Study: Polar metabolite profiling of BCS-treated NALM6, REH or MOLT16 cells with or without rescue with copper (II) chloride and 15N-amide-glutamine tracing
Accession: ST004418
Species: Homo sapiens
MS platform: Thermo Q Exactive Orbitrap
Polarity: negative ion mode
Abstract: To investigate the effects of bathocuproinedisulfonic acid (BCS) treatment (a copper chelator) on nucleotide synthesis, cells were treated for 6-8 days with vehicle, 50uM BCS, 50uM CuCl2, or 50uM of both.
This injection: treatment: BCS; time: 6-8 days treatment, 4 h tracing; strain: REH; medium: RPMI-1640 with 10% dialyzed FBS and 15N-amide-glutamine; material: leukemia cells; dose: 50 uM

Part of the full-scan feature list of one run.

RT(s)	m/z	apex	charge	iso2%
630	244.971	1.7e5	-	-
630	452.994	1.7e5	-	-
630	634.979	1.6e5	-	-
630	160.042	1.6e5	-	-
631	456.994	2.7e5	-	-
632	314.055	1.7e6	1	-
632	437.019	1.6e6	1	-
632	227.962	1.4e6	-	-
632	127.005	1.2e6	-	-
632	313.058	6.5e5	-	-
632	522.078	2.2e5	-	-
632	260.042	1.8e5	-	-
632	141.021	1.8e5	-	-
632	122.027	1.7e5	-	-
633	437.035	6.9e5	-	-
633	165.030	5.3e5	-	-
633	409.033	3.4e5	-	-
633	438.983	3.4e5	1	-
633	459.001	3.2e5	1	-
633	118.053	2.2e5	-	-
633	247.968	1.6e5	-	-
634	602.989	7.1e5	1	-
635	229.013	1.9e6	-	-
635	228.997	1.2e6	1	-
635	407.098	5.0e5	-	-
635	154.982	3.8e5	-	-
635	351.094	3.0e5	-	-
635	574.091	2.6e5	-	-
636	96.970	6.8e5	-	-
636	453.995	5.1e5	1	-
636	170.047	3.8e5	-	-
636	172.027	2.7e5	-	-
636	199.992	1.7e5	-	-
638	201.005	1.3e6	-	-
638	467.045	6.6e5	-	-
638	303.056	3.1e5	-	-
638	232.047	2.3e5	-	-
638	200.975	2.2e5	-	-
638	310.989	2.1e5	-	-
638	109.042	2.1e5	-	-
